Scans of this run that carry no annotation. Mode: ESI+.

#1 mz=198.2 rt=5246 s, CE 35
strong (>30%): 68.8 80.9 82.7 92.9 94.9 96.9 106.9 113.9 121.0
medium (5-30%): 66.9 85.8 99.8 110.9 128.0

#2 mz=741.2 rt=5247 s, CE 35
strong (>30%): 722.5 723.3
medium (5-30%): 279.1 325.2 326.6 383.2 449.7 561.8 602.3 645.6 680.8 691.6 696.4 704.6

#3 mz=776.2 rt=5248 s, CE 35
strong (>30%): 267.0 281.1 283.1 430.9 504.4 505.2 742.9
medium (5-30%): 251.0 309.3 355.4 445.2 445.9 447.0 742.0

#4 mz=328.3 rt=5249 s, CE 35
strong (>30%): 310.2
medium (5-30%): 250.1 282.3 292.2
weak (<5%): 128.9 213.1 214.1 228.0 249.1 311.2

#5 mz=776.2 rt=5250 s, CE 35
strong (>30%): 281.1 282.3 283.2 355.2 371.0 373.0 429.1 431.0 503.1 504.2 505.0 742.1 742.8 759.5

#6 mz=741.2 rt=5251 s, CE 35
strong (>30%): 293.2 325.8 399.0 427.0 479.5 677.4 687.3 691.4 694.9 696.2 722.4 723.3 732.5 738.5

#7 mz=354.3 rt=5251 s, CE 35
strong (>30%): 313.1 331.2 336.2
medium (5-30%): 295.3 330.5 337.3
weak (<5%): 128.8

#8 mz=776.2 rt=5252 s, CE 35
strong (>30%): 281.0 503.1 504.0 740.9 741.7
medium (5-30%): 251.2 266.1 267.0 282.2 355.1 371.0 372.0 446.0 519.0

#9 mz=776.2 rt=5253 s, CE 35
strong (>30%): 281.0 282.0 283.1 341.0 343.0 430.9 503.9 505.0 742.3
medium (5-30%): 370.9 428.9 430.2 447.0 503.0

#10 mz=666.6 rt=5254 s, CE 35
strong (>30%): 574.0 577.3 578.4 592.5 648.5 666.2
medium (5-30%): 371.1 411.0 469.0 479.6 480.8 536.1 599.5 616.8

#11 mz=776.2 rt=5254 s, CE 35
strong (>30%): 280.9 503.8 741.7
medium (5-30%): 282.1 342.0 370.9 371.9 429.2 430.1 444.9 445.8 503.2 740.1 759.6

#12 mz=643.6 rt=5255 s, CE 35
strong (>30%): 335.3 336.5 625.3
medium (5-30%): 395.1 453.5 507.1 511.4 572.1 597.4 601.7 615.5 626.4 643.3 644.0

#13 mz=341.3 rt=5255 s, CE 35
strong (>30%): 325.2
medium (5-30%): 307.3
weak (<5%): 247.3

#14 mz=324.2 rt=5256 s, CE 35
strong (>30%): 268.1
weak (<5%): 212.1

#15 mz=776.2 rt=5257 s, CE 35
strong (>30%): 281.0 504.0 741.5
medium (5-30%): 267.0 282.1 342.2 356.1 371.0 372.0 429.1 430.1 445.8 503.0 740.4

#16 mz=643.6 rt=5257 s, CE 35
strong (>30%): 335.3 336.2 625.6
medium (5-30%): 294.4 305.5 308.3 320.9 357.3 375.4 389.5 571.2 604.9 611.4 643.7

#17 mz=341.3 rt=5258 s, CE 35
strong (>30%): 325.2
medium (5-30%): 307.2
weak (<5%): 108.9

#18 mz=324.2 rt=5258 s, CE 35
strong (>30%): 268.1
weak (<5%): 212.1

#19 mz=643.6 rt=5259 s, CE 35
strong (>30%): 335.4 336.3 409.4 593.8 625.2
medium (5-30%): 309.1 333.3 368.8 446.1 525.3 600.6 601.7 602.4 619.1

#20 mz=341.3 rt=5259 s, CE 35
strong (>30%): 325.2
weak (<5%): 301.1 307.3

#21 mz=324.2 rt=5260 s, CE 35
strong (>30%): 268.1
weak (<5%): 212.0

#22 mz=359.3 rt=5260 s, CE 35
strong (>30%): 251.2 341.3
medium (5-30%): 265.2
weak (<5%): 135.0 247.2 271.2 299.3 313.3 315.2 323.2

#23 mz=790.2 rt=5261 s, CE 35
strong (>30%): 281.2 355.1 371.0 445.1 518.9 772.4
medium (5-30%): 249.2 266.8 325.1 341.0 415.1 429.1 502.5 754.5

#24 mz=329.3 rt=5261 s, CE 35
strong (>30%): 311.2
medium (5-30%): 214.8 251.0 253.0 283.3
weak (<5%): 131.0 143.0 183.0 226.8 229.1 293.1 297.2 300.7 329.0

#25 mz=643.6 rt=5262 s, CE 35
strong (>30%): 351.4 626.5 627.3
medium (5-30%): 335.3 336.3 337.1 342.1 352.2 398.1 469.1 545.5 603.3 609.0 633.0

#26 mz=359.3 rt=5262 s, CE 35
strong (>30%): 341.2
medium (5-30%): 247.1 251.3 265.4 315.3 323.2
weak (<5%): 173.0 186.9 271.1 344.0

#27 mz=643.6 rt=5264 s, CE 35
strong (>30%): 294.3 335.5 336.5 379.5 577.2 595.3 608.2 626.2 627.2
medium (5-30%): 222.0 337.3 429.1 601.2 621.5

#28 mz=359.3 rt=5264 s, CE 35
strong (>30%): 341.2
medium (5-30%): 251.2 265.2
weak (<5%): 247.2 313.2 315.2 323.3 343.8

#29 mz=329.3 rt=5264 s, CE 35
strong (>30%): 311.2
medium (5-30%): 201.1 250.6 253.0 283.2 288.0 297.1
weak (<5%): 171.1 187.0 228.9 241.3 255.0 293.1 329.1

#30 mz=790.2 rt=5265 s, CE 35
strong (>30%): 281.0 341.2 355.0 370.8 429.1 502.9 771.6
medium (5-30%): 250.7 266.9 445.0 507.3 519.0 655.4 716.4

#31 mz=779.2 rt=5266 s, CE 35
strong (>30%): 281.1 282.0 283.1 356.8 431.0 447.1 505.0 506.0 718.4 729.7 733.1 743.0 743.8 760.4

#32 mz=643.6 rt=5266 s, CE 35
strong (>30%): 227.1 251.3 608.2 626.4 627.1
medium (5-30%): 336.6 371.5 503.4 539.5 557.3 594.1 603.1 609.6 635.2

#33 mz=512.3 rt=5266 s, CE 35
strong (>30%): 421.3 463.3 494.9
medium (5-30%): 280.3 309.5 330.3 375.1 431.2 447.5 448.9 449.7 466.0 483.0 502.6

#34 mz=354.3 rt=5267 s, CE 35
strong (>30%): 313.2 331.0
medium (5-30%): 295.2 330.4 336.2 337.2
weak (<5%): 309.4

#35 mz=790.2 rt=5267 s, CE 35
strong (>30%): 281.1 355.1 503.9 772.7
medium (5-30%): 251.9 267.1 326.0 337.6 356.0 390.0 428.7 429.5 445.0 661.5

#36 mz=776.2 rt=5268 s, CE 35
strong (>30%): 281.1 370.9 429.1 503.0 740.5
medium (5-30%): 248.9 267.0 297.0 325.0 341.1 355.1 444.9 518.8 757.1

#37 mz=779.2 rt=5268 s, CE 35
strong (>30%): 283.1 429.8 431.1 743.5 761.3
medium (5-30%): 267.1 281.1 282.1 340.3 447.0 502.6 505.9 619.5 729.2

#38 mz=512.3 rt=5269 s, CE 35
strong (>30%): 470.8 494.9
medium (5-30%): 221.1 283.1 325.3 340.5 353.3 387.2 391.0 416.0 435.2 466.1 477.2 503.1

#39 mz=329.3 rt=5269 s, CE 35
strong (>30%): 311.2
medium (5-30%): 229.1 249.4 251.0 252.9 283.2 288.0 293.2 297.3 329.0
weak (<5%): 213.0 214.9 241.0 255.2

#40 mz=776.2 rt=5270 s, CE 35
strong (>30%): 281.0 370.9 429.0 502.8 740.6
medium (5-30%): 249.1 250.9 267.0 341.1 355.1 444.9 518.9 739.7 758.6

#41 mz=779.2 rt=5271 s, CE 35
strong (>30%): 281.0 283.0 342.1 429.9 430.9 432.1 505.3 733.6 743.5 761.4
medium (5-30%): 370.9 390.9 428.9 746.9

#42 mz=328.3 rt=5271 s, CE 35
strong (>30%): 310.2
medium (5-30%): 214.0 250.2 282.1
weak (<5%): 292.1 297.3 328.1

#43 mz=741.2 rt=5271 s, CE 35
strong (>30%): 722.5 723.3
medium (5-30%): 417.2 509.2 530.1 563.4 686.9 693.7 704.3 705.6 708.9 710.2 717.7 741.0

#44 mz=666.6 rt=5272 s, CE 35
strong (>30%): 649.4
medium (5-30%): 295.5 323.4 389.4 392.3 401.2 427.8 433.2 441.2 469.1 509.5 519.2 533.2 592.2

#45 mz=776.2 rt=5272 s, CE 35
strong (>30%): 281.0 371.0 429.0 502.7 739.9 740.6
medium (5-30%): 248.9 265.0 267.1 341.0 355.0 415.0 444.9 759.0

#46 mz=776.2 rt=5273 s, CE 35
strong (>30%): 281.1 282.9 370.8 430.8 447.0 502.9 504.1 505.1 741.9 742.6 759.6
medium (5-30%): 282.1 355.1 373.1

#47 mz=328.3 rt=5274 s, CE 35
strong (>30%): 310.2
medium (5-30%): 214.2 228.1 250.2 282.2 292.2
weak (<5%): 128.9 279.4 297.0 311.1

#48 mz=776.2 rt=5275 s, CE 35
strong (>30%): 267.1 281.1 326.3 429.0 504.9 742.8
medium (5-30%): 282.9 327.2 340.9 355.3 357.2 371.3 373.1 430.2

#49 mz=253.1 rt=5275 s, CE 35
strong (>30%): 151.0 253.1
medium (5-30%): 109.0 128.9 152.0 195.1 196.9 211.1 217.1 225.2 235.2 238.1
weak (<5%): 123.1 193.9

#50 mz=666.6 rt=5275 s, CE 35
strong (>30%): 310.3 370.5 497.3 507.9 578.5 599.2 617.4 634.5 648.2 649.6 651.7
medium (5-30%): 426.2 596.6 610.3

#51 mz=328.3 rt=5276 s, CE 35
strong (>30%): 310.2
medium (5-30%): 228.1 250.2 282.2
weak (<5%): 213.6 292.3 297.2 311.1

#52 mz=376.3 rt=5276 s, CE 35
strong (>30%): 305.4 308.3 327.1 341.2 358.4 359.1
medium (5-30%): 122.9 243.2 299.2 300.5 319.3 334.8 335.6 345.2

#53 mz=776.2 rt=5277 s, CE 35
strong (>30%): 281.0 283.1 373.1 502.9 505.0 742.4
medium (5-30%): 250.8 357.1 370.9 371.9 429.1 430.1 431.0 504.1

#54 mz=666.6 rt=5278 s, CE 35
strong (>30%): 579.4 599.3 612.5 626.6 630.2 648.4 649.4
medium (5-30%): 216.9 413.5 414.3 472.5 545.5 646.7 666.7

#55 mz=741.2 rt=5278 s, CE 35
strong (>30%): 309.1 346.2 377.3 409.5 439.7 494.8 502.6 508.5 594.4 625.1 631.0 705.1 722.6 731.3

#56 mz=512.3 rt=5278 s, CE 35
strong (>30%): 494.8
medium (5-30%): 295.2 325.2 336.2 396.4 435.4 454.2 462.8 466.2 471.4 476.5 481.2 484.4 495.6

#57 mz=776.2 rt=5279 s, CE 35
strong (>30%): 281.0 741.6
medium (5-30%): 267.0 282.1 341.0 355.1 371.0 430.1 444.5 445.2 503.2 504.1 740.9 759.1

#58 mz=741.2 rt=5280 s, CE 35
strong (>30%): 255.1 311.2 614.0 695.2 722.5 723.8
medium (5-30%): 285.1 377.1 425.4 509.1 620.5 666.7 708.8 717.8

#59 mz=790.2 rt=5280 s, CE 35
strong (>30%): 281.1 282.0 371.0 371.9 429.0 444.9 502.8 503.9 772.3 773.0
medium (5-30%): 250.0 341.9 355.2 446.2

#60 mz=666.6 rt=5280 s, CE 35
strong (>30%): 649.5
medium (5-30%): 271.2 283.2 311.5 391.4 399.2 401.4 457.4 467.7 469.3 605.5 606.7 624.8 639.4

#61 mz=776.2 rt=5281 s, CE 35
strong (>30%): 281.1 502.9 503.9 740.6 741.5
medium (5-30%): 282.1 341.0 355.0 370.9 372.0 429.4 430.2 446.2 519.8

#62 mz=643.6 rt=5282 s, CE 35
strong (>30%): 335.4 625.4 643.5
medium (5-30%): 235.3 309.3 317.2 334.1 336.4 384.2 398.4 476.3 597.3 598.9 626.4

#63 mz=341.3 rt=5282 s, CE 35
strong (>30%): 325.2
medium (5-30%): 301.3 307.2

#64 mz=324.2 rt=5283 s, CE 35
strong (>30%): 268.1

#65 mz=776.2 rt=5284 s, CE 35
strong (>30%): 281.0 430.0 504.0 741.7
medium (5-30%): 265.1 282.0 341.0 355.9 371.1 429.0 446.0 503.0 740.7 758.8

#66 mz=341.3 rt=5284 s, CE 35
strong (>30%): 323.2
medium (5-30%): 247.2
weak (<5%): 121.0 134.9 299.3 305.2

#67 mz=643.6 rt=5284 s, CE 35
strong (>30%): 335.4
medium (5-30%): 236.2 249.1 308.1 336.4 523.3 526.2 530.0 542.0 555.5 608.4 612.9 625.2 643.7

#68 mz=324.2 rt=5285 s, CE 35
strong (>30%): 268.1
weak (<5%): 212.0

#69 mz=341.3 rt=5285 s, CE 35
strong (>30%): 325.2
medium (5-30%): 307.3
weak (<5%): 249.2

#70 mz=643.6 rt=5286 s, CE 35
strong (>30%): 335.3 336.6
medium (5-30%): 277.2 296.5 327.3 410.0 411.2 466.8 607.9 609.5 625.3 626.3 634.8 643.8

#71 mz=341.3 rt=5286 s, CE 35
strong (>30%): 325.2
medium (5-30%): 307.3
weak (<5%): 301.3

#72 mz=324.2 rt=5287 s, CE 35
strong (>30%): 268.1

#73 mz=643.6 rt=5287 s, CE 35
strong (>30%): 334.7 335.4 469.4 472.2 522.8 548.5 557.6 572.4 580.3 597.8 602.9 606.7 625.6 626.8

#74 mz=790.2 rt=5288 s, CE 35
strong (>30%): 281.0 355.0 371.1 444.9 503.0
medium (5-30%): 265.1 267.1 297.1 298.5 341.0 429.1 631.7 645.4 771.5

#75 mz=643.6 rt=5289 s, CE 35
strong (>30%): 336.1 363.3 626.8
medium (5-30%): 197.2 235.0 301.1 571.5 597.3 598.7 602.5 603.4 608.5 611.4 627.4

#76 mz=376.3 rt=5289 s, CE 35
strong (>30%): 305.5 308.5 327.2 341.1 358.2 359.3
medium (5-30%): 207.2 252.6 255.8 288.2 318.2 331.9 335.2 344.9

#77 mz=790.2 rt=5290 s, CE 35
strong (>30%): 280.9 325.0 341.1 355.1 371.0 428.9 503.0 771.6
medium (5-30%): 251.0 265.1 266.9 296.9 444.6 736.7

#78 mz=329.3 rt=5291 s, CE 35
strong (>30%): 311.1
medium (5-30%): 229.1 249.3 250.8 253.0 255.1 283.3 297.3
weak (<5%): 157.0 171.0 215.1 293.2 329.1

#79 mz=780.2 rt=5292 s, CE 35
strong (>30%): 282.2 446.8 744.5 761.6 773.6
medium (5-30%): 269.1 281.0 296.9 356.9 371.9 459.4 649.3 691.5 722.1

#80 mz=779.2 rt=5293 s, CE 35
strong (>30%): 281.0 282.0 283.1 343.9 356.0 372.0 432.0 504.0 505.1 506.0 733.0 743.6 760.6
medium (5-30%): 446.1

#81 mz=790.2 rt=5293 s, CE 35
strong (>30%): 281.1 355.1 371.0 503.0
medium (5-30%): 264.9 267.0 297.2 324.9 341.1 428.9 445.0 518.8 743.9 772.5

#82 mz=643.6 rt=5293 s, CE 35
strong (>30%): 335.6 336.4 429.4 538.6 617.9 626.1 627.3
medium (5-30%): 367.0 411.2 517.2 578.9 598.1 599.3 609.0

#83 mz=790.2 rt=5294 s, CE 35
strong (>30%): 281.0 283.0 325.0 343.0 372.1 373.0 429.9 745.1
medium (5-30%): 265.1 267.0 281.8 356.3 357.0 745.8

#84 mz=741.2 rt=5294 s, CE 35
strong (>30%): 724.3
medium (5-30%): 369.2 397.9 404.3 466.7 485.6 570.6 614.3 675.4 678.6 704.1 705.9 706.5 723.4

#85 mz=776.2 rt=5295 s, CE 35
strong (>30%): 281.1 355.1 429.0 502.9 740.6
medium (5-30%): 267.1 297.0 325.0 341.1 370.9 388.8 445.0 518.9 739.9

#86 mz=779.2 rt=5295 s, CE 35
strong (>30%): 251.2 267.0 281.1 282.1 283.1 371.0 372.4 431.4 445.9 505.5 743.8 761.2
medium (5-30%): 223.0 341.0

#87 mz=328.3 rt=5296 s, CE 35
strong (>30%): 310.2
medium (5-30%): 214.0 282.3
weak (<5%): 128.9 129.8 228.2 249.6 250.3 279.2 292.2 297.3

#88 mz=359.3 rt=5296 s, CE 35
strong (>30%): 341.2
medium (5-30%): 247.2 251.3 265.3
weak (<5%): 233.0 323.2

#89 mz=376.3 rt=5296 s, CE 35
strong (>30%): 305.3 327.1 341.1 344.9 358.3 359.0
medium (5-30%): 221.2 272.2 308.6 313.2 330.4 334.8 348.3 354.4

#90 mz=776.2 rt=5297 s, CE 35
strong (>30%): 281.0 429.0 503.0 740.6
medium (5-30%): 248.9 266.9 325.0 341.1 355.1 370.9 445.0 502.3 518.9 739.8

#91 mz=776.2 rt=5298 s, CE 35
strong (>30%): 281.1 282.1 283.2 429.1 430.9 445.0 504.1 505.0 741.9 742.7
medium (5-30%): 354.9 372.1 373.0 446.9

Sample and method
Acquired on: LTQ-FT (Thermo Fisher Scientific)
This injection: blank or medium control
Study: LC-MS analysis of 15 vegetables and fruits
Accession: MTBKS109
